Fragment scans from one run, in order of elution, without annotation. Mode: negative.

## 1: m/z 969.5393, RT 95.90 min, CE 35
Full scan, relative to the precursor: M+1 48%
309.3123/18.30
459.2629/34.18
575.2932/48.10
623.8181/30.91
767.0223/34.20
845.3099/25.88
853.4224/14.64
855.5651/23.47
861.6314/20.04
884.9763/17.60
901.7278/47.00
932.7521/76.22
937.6885/42.65
951.7095/100.00

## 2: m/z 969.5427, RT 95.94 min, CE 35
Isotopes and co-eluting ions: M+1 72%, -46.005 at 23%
359.3448/46.58
419.3817/43.14
591.4703/41.70
614.4675/100.00
634.0368/24.28
689.4224/40.04
695.5716/34.67
721.3198/39.36
741.3608/52.83
749.5585/25.44
767.1243/23.43
865.3426/43.95
871.1172/23.46
889.9257/32.89
898.3224/88.82
923.8564/26.05
952.5449/65.72
965.6692/46.39

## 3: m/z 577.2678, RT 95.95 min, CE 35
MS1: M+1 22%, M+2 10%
206.9116/11.13
225.0710/97.80
226.1328/16.05
285.1700/11.60
290.2222/9.34
299.1646/100.00
493.1177/33.40
503.2944/8.78
513.2293/14.71
521.3539/20.51
522.8514/8.85
530.9280/22.60
532.5197/21.47
533.3694/45.31
535.3219/10.35
550.6776/9.94
558.8365/16.43
559.6340/14.94

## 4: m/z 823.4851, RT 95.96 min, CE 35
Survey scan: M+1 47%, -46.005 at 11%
247.1430/23.12
473.6648/24.28
493.5952/19.48
546.6886/33.69
565.4536/26.20
591.2243/90.14
664.4919/22.18
722.1177/31.08
747.1000/47.75
749.4771/48.85
769.3605/19.35
775.2382/28.39
777.6075/58.45
778.9952/65.82
786.6469/86.18
803.5173/29.27
805.0263/100.00
805.6993/60.74

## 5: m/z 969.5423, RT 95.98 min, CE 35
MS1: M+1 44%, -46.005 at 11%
333.3871/19.57
455.4797/14.39
551.1171/17.91
638.6411/16.98
675.2218/23.68
718.1937/37.79
732.1943/100.00
767.5043/59.81
771.2545/12.65
787.6563/10.89
811.8924/41.28
822.4467/7.37
825.1015/29.22
924.7112/24.27
925.5767/19.67
933.6886/15.66
935.4802/18.60
951.8403/72.31

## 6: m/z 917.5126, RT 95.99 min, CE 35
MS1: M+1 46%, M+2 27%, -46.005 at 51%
405.2286/43.38
449.6564/35.99
469.0107/27.03
654.5151/56.93
661.3870/37.16
753.4430/52.83
771.5339/100.00
777.7471/55.52
781.4842/79.00
793.8465/27.15
805.3055/65.67
807.1105/28.12
833.6906/43.36
867.5319/42.26
873.8489/47.41
876.9720/46.63
896.7726/53.47
899.6390/82.67

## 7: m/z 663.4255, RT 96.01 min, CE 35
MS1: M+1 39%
483.3439/6.71
541.3814/25.24
559.3785/13.18
599.2058/9.28
617.4493/100.00

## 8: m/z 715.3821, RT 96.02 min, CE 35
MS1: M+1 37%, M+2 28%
277.2580/28.12
299.3008/5.81
311.3051/6.46
387.1633/5.44
401.0742/8.39
419.3181/10.52
447.3461/20.03
461.5507/11.46
467.4203/8.45
507.4656/7.23
513.3497/8.50
569.4418/14.04
668.4709/16.10
669.4374/12.16
679.3121/100.00
697.7449/10.42
698.6805/5.95
699.6993/12.29

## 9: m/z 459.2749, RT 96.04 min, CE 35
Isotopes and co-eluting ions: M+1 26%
145.0123/4.74
163.0015/5.83
191.0339/9.52
267.2834/7.00
345.3318/6.83
413.3274/100.00
414.3812/8.41
415.4158/4.74
441.4534/10.31

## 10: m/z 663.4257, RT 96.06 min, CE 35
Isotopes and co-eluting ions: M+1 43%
279.3018/6.46
483.5596/8.86
523.4711/6.00
541.4656/22.78
559.3076/9.41
581.3846/4.40
599.3022/5.88
617.3895/100.00
647.2823/5.79

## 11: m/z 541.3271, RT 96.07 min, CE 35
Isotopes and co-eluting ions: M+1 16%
481.4151/100.00
523.3354/18.58

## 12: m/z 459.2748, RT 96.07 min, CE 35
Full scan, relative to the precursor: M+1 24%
145.0573/5.98
191.1578/10.37
267.2290/9.99
413.3224/100.00
414.3934/5.99
441.4641/10.13

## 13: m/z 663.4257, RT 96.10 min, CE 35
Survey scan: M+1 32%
279.3400/9.28
483.3582/10.52
523.4089/9.59
531.5257/4.28
541.3585/32.37
559.4404/7.42
599.3291/10.71
617.3620/100.00

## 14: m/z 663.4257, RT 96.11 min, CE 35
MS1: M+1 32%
412.7958/5.58
465.9717/4.68
534.4881/5.44
541.4681/7.59
542.5829/22.86
579.2263/6.38
599.9500/18.02
617.7184/27.56
618.4661/100.00
643.4235/4.63
646.0532/6.65
647.4758/4.45
649.4413/6.18

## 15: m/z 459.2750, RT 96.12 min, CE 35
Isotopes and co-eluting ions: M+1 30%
144.9951/7.17
163.0882/4.42
191.0840/10.03
267.3063/7.85
413.3180/100.00
414.3988/8.64
441.3289/4.90

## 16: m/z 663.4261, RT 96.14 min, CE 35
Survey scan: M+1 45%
280.2826/17.90
293.3144/8.39
410.9264/18.24
484.6835/10.19
508.2239/5.98
542.6347/7.65
547.2386/7.68
560.3856/18.29
580.2673/8.45
600.1969/7.87
601.7970/8.05
618.4423/100.00
628.2925/13.18
646.3934/19.06
649.1736/9.31

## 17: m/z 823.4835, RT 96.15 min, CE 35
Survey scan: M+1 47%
356.3934/17.77
363.2543/16.11
389.0868/17.50
494.2100/69.87
542.3871/15.49
543.0508/26.25
556.5684/16.11
575.9629/14.61
583.5012/21.85
599.2329/20.01
700.6583/41.43
705.8668/30.81
728.2950/17.07
777.9802/74.85
787.2128/38.18
788.0314/28.54
805.7404/38.99
806.4474/100.00

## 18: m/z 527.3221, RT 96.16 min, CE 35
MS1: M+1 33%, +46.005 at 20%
295.2068/7.66
443.0204/12.45
463.1483/5.20
483.2448/6.21
509.3915/100.00
510.3802/52.73

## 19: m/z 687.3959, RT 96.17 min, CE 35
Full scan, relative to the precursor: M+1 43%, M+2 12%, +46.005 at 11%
279.2350/100.00
280.3017/26.03
336.4113/7.87
437.3352/7.59
515.2189/62.99
573.5201/6.88
603.5161/13.15
623.1204/35.30
625.3928/7.09
641.2112/42.29
641.8552/61.67
643.3524/22.64
649.6284/10.25
651.2798/13.87
669.3116/47.07
670.8705/7.84
671.9115/8.50
685.7640/9.75

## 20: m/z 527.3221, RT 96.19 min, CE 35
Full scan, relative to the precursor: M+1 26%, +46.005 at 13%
443.0399/6.63
509.3313/100.00
510.2978/48.32

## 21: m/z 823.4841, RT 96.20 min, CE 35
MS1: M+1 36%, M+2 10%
282.1113/18.68
311.0150/28.47
509.6881/22.51
533.3135/29.54
564.3969/18.63
638.5085/8.92
667.9026/16.52
720.1758/10.47
736.8351/11.21
777.3942/30.40
778.4219/100.00
787.4751/86.23
788.9825/85.45
805.7791/14.33
806.5640/43.75
808.1030/36.35
808.9158/19.43
820.5587/26.88

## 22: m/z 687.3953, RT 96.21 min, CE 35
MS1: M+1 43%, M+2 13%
255.2960/11.30
279.3087/100.00
361.3433/5.22
363.1561/6.42
427.0966/4.49
431.2844/4.58
515.1833/66.75
569.7022/7.12
589.2906/6.07
623.1308/27.88
625.2510/4.98
641.3994/74.95
642.0159/39.21
643.2805/20.74
651.3149/17.79
656.3793/10.46
669.1641/29.79
669.8358/7.21

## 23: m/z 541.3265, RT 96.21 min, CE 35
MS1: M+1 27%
481.4450/100.00
523.4233/21.95

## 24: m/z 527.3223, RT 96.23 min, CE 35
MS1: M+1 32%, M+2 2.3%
295.3550/7.21
442.9711/14.90
463.0616/8.61
465.4957/4.43
483.5432/4.12
509.3475/100.00
510.3444/43.12

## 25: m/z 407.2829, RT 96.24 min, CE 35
343.3605/6.88
389.3394/100.00

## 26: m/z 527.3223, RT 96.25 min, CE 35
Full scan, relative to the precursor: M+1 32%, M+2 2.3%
274.8979/5.20
367.0090/5.20
444.1579/4.46
466.2255/7.16
484.2485/7.33
510.2921/100.00
511.2722/30.00

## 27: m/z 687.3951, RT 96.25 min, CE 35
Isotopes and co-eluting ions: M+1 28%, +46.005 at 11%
279.3173/95.90
280.3418/8.44
291.1577/8.97
295.2014/9.83
319.3667/11.85
433.9269/7.44
487.2281/7.05
515.1595/16.89
619.5264/7.82
623.1708/35.79
641.0422/70.17
641.6597/100.00
643.3008/34.16
644.5678/8.37
651.3418/13.65
668.9988/49.05
670.8419/10.83
677.9736/9.03

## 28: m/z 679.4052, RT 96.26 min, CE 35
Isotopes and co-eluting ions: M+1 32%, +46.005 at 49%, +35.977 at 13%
193.1644/9.28
277.1272/100.00
278.2870/57.47
382.3659/8.73
401.1591/22.18
402.1957/14.83
431.1985/11.22
486.3954/8.31
487.4703/7.82
497.3393/9.46
505.3342/19.87
513.9311/10.40
514.8392/35.11
576.5342/8.31
637.2676/24.10
647.6878/10.72
660.8676/9.67
663.4308/30.81

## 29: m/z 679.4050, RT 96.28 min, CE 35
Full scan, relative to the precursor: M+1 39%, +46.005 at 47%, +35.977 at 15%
253.1981/7.78
277.2393/100.00
401.4135/21.46
419.2247/17.59
513.2212/11.80
615.1435/4.25
635.2870/11.67
661.5101/5.36

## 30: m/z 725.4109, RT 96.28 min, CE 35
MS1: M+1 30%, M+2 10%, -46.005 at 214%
277.3141/7.04
513.3271/5.40
578.4600/5.29
670.5834/5.46
679.1689/100.00
689.5255/4.87
707.4495/7.42
708.4052/8.51

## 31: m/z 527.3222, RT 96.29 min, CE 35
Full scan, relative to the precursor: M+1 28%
233.8626/7.81
261.0305/4.01
482.5444/7.01
509.2912/4.43
510.5296/100.00
511.2745/98.88

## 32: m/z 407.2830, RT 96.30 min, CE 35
389.3441/100.00

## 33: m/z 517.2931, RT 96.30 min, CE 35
353.3195/4.88
443.2164/11.11
463.3831/100.00
464.3749/5.43
471.4470/6.37
473.4483/25.95
474.4413/5.16
481.5352/8.96
489.4299/6.99
499.5776/18.25
515.3965/4.55

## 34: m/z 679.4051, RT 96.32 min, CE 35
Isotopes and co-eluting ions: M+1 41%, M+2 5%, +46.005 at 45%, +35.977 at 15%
211.1431/13.46
234.9884/8.83
249.2806/8.30
253.1997/26.17
399.4474/6.98
401.2551/100.00
415.4648/13.92
419.2112/64.99
429.2888/6.10
447.3046/9.95
513.1198/59.62
539.3115/7.50
557.1006/13.33
615.2541/12.01
633.2615/25.27
635.3187/69.29
641.3068/5.61
661.3718/10.69

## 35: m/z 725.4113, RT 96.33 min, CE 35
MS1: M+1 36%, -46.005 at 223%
277.2997/6.30
319.3753/4.39
387.3440/4.41
465.5579/4.56
540.5267/6.13
578.9128/8.81
641.2459/10.55
656.7702/4.03
671.3262/4.14
679.3356/100.00
681.2479/5.19
701.5360/5.52
707.4855/8.79
708.1563/5.44

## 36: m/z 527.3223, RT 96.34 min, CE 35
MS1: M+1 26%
345.6942/13.61
420.6841/6.48
426.4788/4.52
432.2573/8.62
443.0151/17.66
443.9036/12.07
450.7169/9.50
453.7281/21.88
460.0453/17.54
465.4722/17.08
467.7431/12.08
471.2845/7.60
482.0453/6.81
485.3344/50.20
510.2477/83.54
511.2749/100.00
512.4200/4.54

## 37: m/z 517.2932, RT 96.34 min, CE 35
222.9911/7.89
260.8853/15.66
349.1885/10.06
421.3721/5.61
425.4579/11.25
447.5110/15.30
463.4783/100.00
470.4708/9.12
471.3080/8.10
473.3315/30.91
474.8599/17.42
479.3536/7.82
481.2921/15.53
484.7048/8.01
485.3726/5.18
490.3920/10.36
499.2047/40.45
501.3456/7.58

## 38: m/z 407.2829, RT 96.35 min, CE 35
343.3968/6.73
389.3110/100.00

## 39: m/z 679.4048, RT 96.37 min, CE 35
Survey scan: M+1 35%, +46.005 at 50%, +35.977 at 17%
253.1410/6.60
277.3343/100.00
401.2580/34.67
419.1926/16.31
447.2451/4.79
512.6879/6.66
513.3206/14.55
615.2018/4.10
633.2667/12.94
635.3027/21.80
661.1893/5.34

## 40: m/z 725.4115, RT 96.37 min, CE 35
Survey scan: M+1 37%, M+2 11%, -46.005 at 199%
277.3333/13.75
297.2083/8.40
406.9041/7.20
454.6935/8.69
468.8834/9.03
471.0334/8.93
560.7683/13.90
577.6535/12.98
578.5749/19.90
591.7268/6.88
609.6288/6.14
650.3705/12.54
652.1017/7.68
679.2593/100.00
689.6694/10.96
705.3229/6.79
707.1608/46.48
707.9615/6.17

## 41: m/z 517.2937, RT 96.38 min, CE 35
169.0052/5.35
219.0453/5.37
373.6823/5.30
375.3843/7.59
389.2476/7.64
425.1634/5.18
431.1246/6.49
432.9030/11.24
435.8407/15.05
457.4000/7.13
463.4634/100.00
471.1806/6.47
473.4948/26.81
475.4829/9.81
481.2858/22.80
499.3037/22.42
501.5542/9.02
502.5963/15.56

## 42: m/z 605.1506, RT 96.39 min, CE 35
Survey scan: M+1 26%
269.1503/100.00
311.2535/5.51
443.1057/5.87
473.2872/31.32
545.3135/46.12
560.1824/4.38
561.5931/4.35
563.2237/95.51
586.6092/6.92
587.3590/23.51

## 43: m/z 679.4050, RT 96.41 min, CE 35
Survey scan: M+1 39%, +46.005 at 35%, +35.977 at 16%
253.0954/8.59
277.2636/100.00
278.3420/93.07
373.1656/6.17
401.4258/24.61
402.3578/22.63
419.2216/15.25
420.0191/8.62
506.4301/5.68
513.3696/7.79
514.2778/8.47
596.4732/7.54
616.0074/18.70
634.0878/5.93
636.2333/45.85
661.9641/15.21
662.6720/6.78
664.4146/22.12

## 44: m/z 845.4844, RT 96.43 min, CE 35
553.5728/14.27
681.6230/7.44
699.5446/100.00
781.0986/25.88

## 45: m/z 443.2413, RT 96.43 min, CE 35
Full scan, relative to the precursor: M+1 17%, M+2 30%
199.1013/12.73
269.0444/23.41
293.1363/15.54
329.1734/8.83
337.1854/13.85
343.3335/10.61
353.2777/17.80
355.4057/16.59
359.1614/8.45
389.2051/21.98
391.0707/24.94
397.3399/17.20
399.1410/33.59
407.2894/55.81
415.2982/36.33
425.4109/100.00
428.2911/9.21
436.9139/13.75

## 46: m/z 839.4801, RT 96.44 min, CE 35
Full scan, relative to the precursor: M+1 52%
491.3467/15.82
509.3062/25.49
512.2223/36.23
527.3846/43.48
585.2554/27.10
654.8107/27.64
692.6207/20.80
746.8583/20.17
775.6480/22.46
783.3577/14.01
792.6884/100.00
793.5436/34.52
795.2437/60.79
803.1459/72.56
804.0461/14.06
807.7828/19.53
821.4436/70.65
822.2161/45.41

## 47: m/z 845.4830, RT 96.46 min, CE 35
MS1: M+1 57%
535.6426/5.21
553.5800/14.84
681.5869/6.97
699.6279/100.00
781.0505/14.32

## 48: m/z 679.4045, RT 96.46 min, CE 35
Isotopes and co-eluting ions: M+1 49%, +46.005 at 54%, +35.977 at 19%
211.0851/9.56
253.0024/21.97
278.3368/100.00
374.4129/9.42
401.0179/38.38
402.2587/32.23
430.4420/24.12
481.6500/12.33
513.0650/11.10
514.1906/28.37
619.6172/22.13
626.2658/8.78
634.2184/43.07
635.6121/19.87
636.3779/66.85
643.7938/9.96
648.2797/14.23
662.3334/45.02

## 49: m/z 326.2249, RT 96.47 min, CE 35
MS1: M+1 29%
106.8987/4.57
135.0451/100.00
174.1504/29.35
175.0625/17.79
189.1317/19.74
239.0495/4.17
242.1115/33.96
256.0645/4.67
257.2606/24.05
258.2294/8.91
282.2417/4.86
307.3718/10.11
308.3681/5.90
309.3195/7.17

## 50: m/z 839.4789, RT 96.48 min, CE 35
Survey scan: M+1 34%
291.2734/11.99
331.1548/9.79
429.3730/15.55
549.2824/22.05
577.6475/17.43
585.4998/12.48
666.7409/9.88
731.2800/11.79
751.2185/16.35
775.1732/9.91
779.5244/9.39
792.5853/39.53
793.7617/69.43
803.4798/100.00
804.5588/23.88
820.5406/42.29
821.6624/31.49
822.7003/26.32

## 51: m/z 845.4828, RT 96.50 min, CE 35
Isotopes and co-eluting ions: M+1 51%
535.4700/4.41
553.6127/18.55
681.5651/4.56
699.5728/100.00
781.1554/8.39

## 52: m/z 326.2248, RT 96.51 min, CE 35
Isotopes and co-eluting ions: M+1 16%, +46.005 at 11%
134.9309/100.00
135.9925/4.03
174.0969/29.69
174.9816/8.78
189.0884/16.71
202.0283/5.30
242.2122/22.62
257.0821/30.54
307.2872/4.10
308.2629/8.47

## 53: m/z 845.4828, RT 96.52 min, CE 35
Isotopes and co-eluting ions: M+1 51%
553.5862/16.13
554.6517/5.26
681.5302/6.54
699.5512/100.00
700.5314/37.33

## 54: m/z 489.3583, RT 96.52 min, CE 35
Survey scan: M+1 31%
426.8352/7.01
427.4768/100.00
445.4466/19.17
471.3593/4.59

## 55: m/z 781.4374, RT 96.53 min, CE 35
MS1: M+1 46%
221.0765/5.76
277.3245/20.94
457.1577/7.63
475.4263/10.82
735.4970/100.00
736.9982/9.73
762.4505/7.09
763.4487/8.98

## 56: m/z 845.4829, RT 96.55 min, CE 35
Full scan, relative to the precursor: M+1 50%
535.4938/4.76
553.5640/14.31
554.5573/4.85
681.5364/6.32
699.5394/100.00
700.5519/44.53

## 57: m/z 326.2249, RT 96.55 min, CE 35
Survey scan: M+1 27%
135.0230/100.00
174.1389/25.71
175.1203/13.82
189.0805/15.36
242.2255/32.32
257.1905/26.29
258.1934/5.94
298.2065/6.44
308.3726/7.25

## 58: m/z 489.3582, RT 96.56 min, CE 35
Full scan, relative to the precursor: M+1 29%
427.3870/100.00
445.5351/15.45

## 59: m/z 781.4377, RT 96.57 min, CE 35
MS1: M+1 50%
717.3839/8.66
735.0209/18.82
735.6436/100.00
762.9698/5.65
763.7271/11.58

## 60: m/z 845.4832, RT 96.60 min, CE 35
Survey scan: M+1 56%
535.6414/5.90
553.6224/15.04
554.6470/4.81
681.5748/7.26
699.5703/100.00
700.5338/44.95

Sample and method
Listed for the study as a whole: Petroselinum crispum, blank sample
Mass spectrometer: LTQ-FT (Thermo Fisher Scientific)
Sample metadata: organism: Petroselinum crispum; cultivar: Paramount; tissue: shoot
Project: LC-MS analysis of parsley
Accession: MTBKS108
